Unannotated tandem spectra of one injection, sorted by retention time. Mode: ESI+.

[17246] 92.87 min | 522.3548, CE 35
504.4559 → 100 | 184.1074 → 33

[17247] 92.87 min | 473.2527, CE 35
193.0787 → 100 | 296.2917 → 98 | 340.3367 → 78 | 245.1838 → 75 | 286.2975 → 72 | 314.1998 → 72 | 363.2037 → 72 | 311.3372 → 70 | 339.3044 → 67 | 381.2524 → 66 | 273.2103 → 66 | 315.3354 → 64 | 297.1969 → 63 | 367.3363 → 59

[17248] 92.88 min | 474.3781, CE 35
456.5028 → 100 | 236.2421 → 10

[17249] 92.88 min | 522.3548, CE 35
504.4498 → 100 | 505.4340 → 55 | 184.0584 → 39

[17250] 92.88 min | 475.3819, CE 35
456.5242 → 100 | 457.5127 → 44 | 236.1773 → 11

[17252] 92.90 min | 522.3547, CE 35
504.4544 → 100 | 184.1178 → 33

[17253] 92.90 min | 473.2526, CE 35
192.9761 → 100 | 340.3092 → 83 | 245.1148 → 76 | 314.3386 → 72 | 296.2961 → 70 | 381.3617 → 69 | 297.2660 → 65 | 367.3765 → 61 | 339.1859 → 61 | 273.1328 → 60 | 286.2547 → 56 | 311.2751 → 54 | 315.2330 → 50 | 287.2286 → 49

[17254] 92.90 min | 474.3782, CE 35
456.4709 → 100 | 236.1635 → 11

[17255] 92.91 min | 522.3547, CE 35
504.4429 → 100 | 505.4351 → 71 | 184.0287 → 48 | 185.0432 → 4

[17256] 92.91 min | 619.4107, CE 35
410.3802 → 100 | 409.3130 → 87 | 601.4734 → 74 | 425.4316 → 66 | 600.5986 → 39 | 576.5779 → 20 | 411.3655 → 16 | 587.6774 → 14 | 288.2430 → 14 | 586.7862 → 12 | 559.5090 → 10 | 503.2789 → 10 | 289.3110 → 9 | 466.4297 → 9

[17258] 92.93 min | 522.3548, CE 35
504.4501 → 100 | 184.0184 → 32

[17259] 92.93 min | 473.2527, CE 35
340.3964 → 100 | 193.1842 → 82 | 245.1622 → 77 | 381.4136 → 75 | 203.1738 → 67 | 296.2658 → 66 | 311.2820 → 66 | 315.3478 → 64 | 227.1410 → 63 | 339.3521 → 63 | 314.2137 → 63 | 273.1430 → 61 | 286.2769 → 57 | 297.3021 → 53

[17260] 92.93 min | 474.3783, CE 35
456.4827 → 100 | 236.2065 → 11

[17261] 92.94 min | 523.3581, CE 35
504.4520 → 100 | 505.4727 → 62 | 184.1117 → 52 | 185.1557 → 4

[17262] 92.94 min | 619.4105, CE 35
409.3466 → 100 | 410.3237 → 99 | 425.3571 → 72 | 601.5726 → 57 | 600.7814 → 44 | 424.4059 → 27 | 466.3830 → 22 | 411.3151 → 18 | 576.7098 → 18 | 583.6005 → 13 | 587.6826 → 13 | 586.6370 → 11 | 573.4019 → 9 | 575.5768 → 8

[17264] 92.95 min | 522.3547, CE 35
504.4415 → 100 | 184.0906 → 32

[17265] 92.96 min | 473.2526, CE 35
340.3262 → 100 | 245.0501 → 81 | 339.1277 → 75 | 314.2025 → 75 | 193.1108 → 69 | 381.3465 → 68 | 273.2537 → 67 | 315.2986 → 60 | 286.2043 → 58 | 363.3297 → 57 | 311.3294 → 55 | 296.2675 → 51 | 287.2881 → 50 | 377.3705 → 48

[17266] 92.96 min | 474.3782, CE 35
456.4755 → 100 | 236.1680 → 13

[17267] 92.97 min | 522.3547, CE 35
504.4329 → 100 | 184.0410 → 36 | 505.4818 → 29

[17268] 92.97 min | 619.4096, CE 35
410.3696 → 100 | 409.3152 → 70 | 425.3329 → 54 | 424.4008 → 47 | 601.6244 → 46 | 600.6680 → 25 | 411.3870 → 15 | 576.6185 → 15 | 587.6494 → 13 | 586.6542 → 12 | 423.3127 → 10 | 288.3361 → 10 | 466.3969 → 7 | 289.2266 → 7

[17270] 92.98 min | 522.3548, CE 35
504.4533 → 100 | 184.0334 → 31

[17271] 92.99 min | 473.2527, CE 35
340.2981 → 100 | 339.3413 → 92 | 193.1819 → 85 | 311.3282 → 84 | 296.2321 → 83 | 245.1742 → 81 | 286.2209 → 76 | 217.2602 → 71 | 314.1690 → 71 | 297.3395 → 69 | 227.1440 → 67 | 315.3207 → 62 | 367.3353 → 61 | 455.3831 → 56

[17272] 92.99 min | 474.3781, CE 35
456.4585 → 100 | 236.2539 → 10 | 340.2709 → 3

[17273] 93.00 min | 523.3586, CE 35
504.4792 → 100 | 505.4855 → 71 | 184.0608 → 47 | 185.0241 → 4

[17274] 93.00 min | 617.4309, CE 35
409.4149 → 100 | 423.3676 → 33 | 599.5552 → 14 | 575.7194 → 12 | 288.2741 → 12 | 585.5129 → 9 | 465.4373 → 8 | 600.5447 → 5 | 589.6469 → 5 | 392.3723 → 4 | 502.4441 → 4 | 479.3530 → 3 | 558.5161 → 3 | 307.2311 → 3

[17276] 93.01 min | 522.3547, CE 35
504.4704 → 100 | 184.0901 → 34

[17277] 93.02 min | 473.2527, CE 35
340.2274 → 100 | 193.0148 → 88 | 296.2785 → 84 | 381.3194 → 72 | 314.2819 → 70 | 227.2228 → 67 | 245.1293 → 63 | 286.1529 → 58 | 315.3283 → 58 | 273.1732 → 57 | 367.2205 → 57 | 297.2692 → 52 | 339.2037 → 51 | 455.3022 → 51

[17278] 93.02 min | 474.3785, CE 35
456.4770 → 100 | 236.1391 → 11

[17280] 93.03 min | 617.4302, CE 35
409.3060 → 100 | 423.4507 → 39 | 599.6072 → 15 | 575.6576 → 14 | 288.2410 → 13 | 465.4359 → 10 | 585.6258 → 7 | 589.5991 → 5 | 598.7399 → 5 | 600.6606 → 4 | 392.3009 → 4 | 572.5011 → 3 | 449.4436 → 3

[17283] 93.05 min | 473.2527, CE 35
193.1892 → 100 | 296.2586 → 97 | 340.2437 → 89 | 381.4546 → 73 | 245.1567 → 73 | 314.2537 → 73 | 339.2769 → 67 | 273.1689 → 63 | 311.3435 → 63 | 363.3951 → 57 | 227.1722 → 57 | 203.1117 → 55 | 315.2842 → 54 | 199.0821 → 52

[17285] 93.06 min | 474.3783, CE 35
456.4691 → 100 | 236.2880 → 10

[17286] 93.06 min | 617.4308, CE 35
409.3801 → 100 | 423.4824 → 36 | 575.4915 → 16 | 288.2227 → 13 | 465.4085 → 11 | 599.5524 → 8 | 585.4224 → 7 | 600.5424 → 6 | 598.8779 → 5 | 589.7329 → 5 | 392.3958 → 4 | 307.1539 → 4 | 502.6068 → 4 | 449.2939 → 3

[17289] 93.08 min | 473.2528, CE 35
296.2538 → 100 | 193.1407 → 89 | 340.3306 → 78 | 315.2604 → 75 | 455.3090 → 65 | 314.3044 → 60 | 286.2963 → 57 | 273.1510 → 54 | 245.1595 → 53 | 339.2660 → 53 | 287.2154 → 53 | 311.2831 → 52 | 381.3831 → 51 | 297.2140 → 48

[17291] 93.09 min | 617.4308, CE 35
409.3044 → 100 | 423.4587 → 47 | 575.5607 → 21 | 288.2786 → 17 | 599.4885 → 16 | 465.3509 → 16 | 600.4939 → 8 | 585.6546 → 7 | 589.5587 → 6 | 598.5646 → 5 | 502.3832 → 4 | 392.3467 → 4 | 582.6870 → 3

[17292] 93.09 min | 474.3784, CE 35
456.4687 → 100 | 236.1655 → 11

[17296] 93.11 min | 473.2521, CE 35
193.0528 → 100 | 296.1918 → 92 | 340.3255 → 91 | 315.3629 → 91 | 339.1570 → 87 | 217.0363 → 84 | 455.3683 → 82 | 314.2194 → 82 | 349.3596 → 81 | 297.2314 → 75 | 245.2162 → 75 | 273.1703 → 73 | 311.3781 → 70 | 454.4226 → 65

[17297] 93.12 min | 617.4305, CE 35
409.3488 → 100 | 423.4095 → 46 | 288.2612 → 19 | 575.6768 → 18 | 599.5875 → 16 | 465.3716 → 10 | 600.5699 → 8 | 589.6348 → 8 | 585.5292 → 7 | 502.5027 → 4 | 392.3140 → 4 | 557.6661 → 4 | 449.3461 → 3 | 307.0580 → 3

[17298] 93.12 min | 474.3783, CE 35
456.4694 → 100 | 236.1486 → 11

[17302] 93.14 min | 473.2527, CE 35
296.2690 → 100 | 340.2892 → 88 | 193.1353 → 83 | 455.3852 → 77 | 311.3344 → 69 | 454.3835 → 64 | 273.2348 → 62 | 297.1973 → 61 | 339.2826 → 61 | 315.2782 → 58 | 245.1233 → 58 | 269.2394 → 57 | 227.1763 → 57 | 367.3665 → 54

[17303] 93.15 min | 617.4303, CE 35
409.3949 → 100 | 423.4752 → 38 | 575.6152 → 20 | 599.6464 → 14 | 465.4166 → 12 | 598.8859 → 10 | 558.5234 → 7 | 600.5707 → 6 | 585.5278 → 6 | 589.5834 → 5 | 307.1497 → 4 | 449.4882 → 4 | 570.7510 → 4 | 392.4116 → 4

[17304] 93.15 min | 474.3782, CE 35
456.4942 → 100 | 236.1270 → 10

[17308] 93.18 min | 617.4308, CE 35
409.4160 → 100 | 423.3925 → 60 | 599.5018 → 20 | 575.6499 → 18 | 288.3133 → 17 | 465.4503 → 15 | 585.5156 → 9 | 307.0066 → 8 | 589.5838 → 8 | 571.2344 → 7 | 600.5620 → 7 | 392.2761 → 6 | 558.6135 → 6 | 582.6259 → 6

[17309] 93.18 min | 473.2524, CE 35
454.4734 → 100 | 455.3807 → 99 | 440.3232 → 69 | 381.4407 → 64 | 339.3702 → 61 | 193.0934 → 60 | 273.2380 → 59 | 315.3158 → 55 | 314.2749 → 54 | 340.3415 → 54 | 296.3371 → 52 | 269.1847 → 49 | 286.2315 → 48 | 245.2204 → 45

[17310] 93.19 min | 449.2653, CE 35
431.4013 → 100 | 337.3800 → 18 | 391.4074 → 13 | 417.2802 → 10 | 245.2037 → 7 | 361.3707 → 7 | 420.9786 → 7 | 407.2163 → 7 | 381.3270 → 6 | 168.9751 → 6 | 413.4252 → 6 | 347.2938 → 5 | 305.3030 → 5 | 339.0705 → 4

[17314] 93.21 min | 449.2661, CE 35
431.3185 → 100 | 430.4608 → 33 | 337.3406 → 30 | 389.3125 → 13 | 391.2564 → 12 | 417.2065 → 10 | 403.3180 → 9 | 361.3996 → 8 | 169.0888 → 7 | 432.2860 → 6 | 360.3133 → 5 | 407.2317 → 5 | 349.3013 → 4 | 345.3997 → 4

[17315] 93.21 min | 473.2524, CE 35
455.3991 → 100 | 454.3353 → 56 | 296.2320 → 52 | 315.2751 → 47 | 311.3233 → 44 | 325.2288 → 43 | 273.2816 → 39 | 409.2783 → 38 | 340.2405 → 37 | 339.3541 → 37 | 314.2141 → 36 | 245.2305 → 35 | 440.2474 → 33 | 441.4514 → 30

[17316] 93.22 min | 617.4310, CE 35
409.3113 → 100 | 423.4366 → 45 | 599.6450 → 24 | 575.6159 → 23 | 465.4357 → 16 | 288.3375 → 15 | 598.9686 → 14 | 307.0867 → 9 | 585.6151 → 8 | 600.5195 → 7 | 589.4758 → 7 | 582.4041 → 5 | 572.5146 → 5 | 449.5020 → 5

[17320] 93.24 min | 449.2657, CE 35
431.4026 → 100 | 430.4870 → 27 | 417.2782 → 16 | 337.3266 → 14 | 389.2753 → 14 | 391.4732 → 10 | 402.9425 → 8 | 413.4238 → 7 | 375.0235 → 5 | 390.2619 → 5 | 361.2285 → 4 | 404.4563 → 4 | 421.2484 → 4 | 263.2618 → 3

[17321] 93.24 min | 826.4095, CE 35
808.5831 → 100 | 568.4405 → 51 | 807.7227 → 21 | 751.6822 → 8 | 764.6911 → 8 | 532.5959 → 7 | 733.3282 → 7 | 705.6902 → 7 | 748.4435 → 6 | 789.6302 → 5 | 660.8707 → 5 | 493.3330 → 5 | 517.5449 → 4 | 566.0947 → 4

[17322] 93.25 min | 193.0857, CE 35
164.9852 → 100 | 163.0955 → 53 | 135.0317 → 26 | 106.9890 → 5

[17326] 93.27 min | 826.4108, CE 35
808.5396 → 100 | 568.3484 → 45 | 807.7627 → 23 | 764.5976 → 12 | 780.5479 → 7 | 532.7056 → 6 | 705.6657 → 6 | 733.4499 → 5 | 679.3868 → 4 | 388.4277 → 4 | 493.3006 → 4 | 558.5388 → 4 | 522.1906 → 3 | 550.2008 → 3

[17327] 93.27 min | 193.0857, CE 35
165.0058 → 100 | 163.0330 → 48 | 135.0128 → 24 | 106.9469 → 6

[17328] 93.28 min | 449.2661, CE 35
431.2747 → 100 | 337.3945 → 17 | 391.3044 → 11 | 345.2315 → 8 | 361.2997 → 7 | 335.2311 → 6 | 389.4663 → 6 | 359.3842 → 4 | 321.2335 → 4 | 405.2993 → 4 | 403.4857 → 3 | 393.0117 → 3 | 334.3159 → 3 | 413.7556 → 3

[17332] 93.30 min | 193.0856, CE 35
165.0110 → 100 | 163.0214 → 52 | 134.9963 → 26 | 107.0334 → 5

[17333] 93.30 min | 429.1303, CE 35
237.0082 → 100 | 411.3184 → 29 | 410.3435 → 18 | 341.1587 → 15 | 369.3784 → 6 | 299.1394 → 5 | 225.1270 → 4 | 295.3575 → 3 | 315.2505 → 3 | 397.2678 → 3 | 223.2248 → 3

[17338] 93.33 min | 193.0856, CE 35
164.9894 → 100 | 163.0177 → 56 | 135.0098 → 28 | 106.9816 → 5

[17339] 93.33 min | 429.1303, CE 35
237.0516 → 100 | 411.3824 → 27 | 410.4021 → 10 | 341.1051 → 10 | 369.3068 → 5 | 383.4074 → 4 | 368.3011 → 3

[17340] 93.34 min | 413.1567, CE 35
221.0306 → 100 | 394.2870 → 4 | 395.3201 → 4

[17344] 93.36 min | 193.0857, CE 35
165.0037 → 100 | 163.0151 → 54 | 135.0080 → 25 | 106.9555 → 5

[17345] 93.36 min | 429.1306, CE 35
237.0587 → 100 | 411.3394 → 24 | 410.3034 → 10 | 341.1774 → 9 | 393.0569 → 4 | 383.2796 → 4

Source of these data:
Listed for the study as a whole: Petroselinum crispum, blank sample
Instrument: LTQ-FT (Thermo Fisher Scientific)
Sample: organism: Petroselinum crispum; cultivar: Paramount; treatment: cultivation shelf grown, 34S labeled
Study: LC-MS analysis of parsley
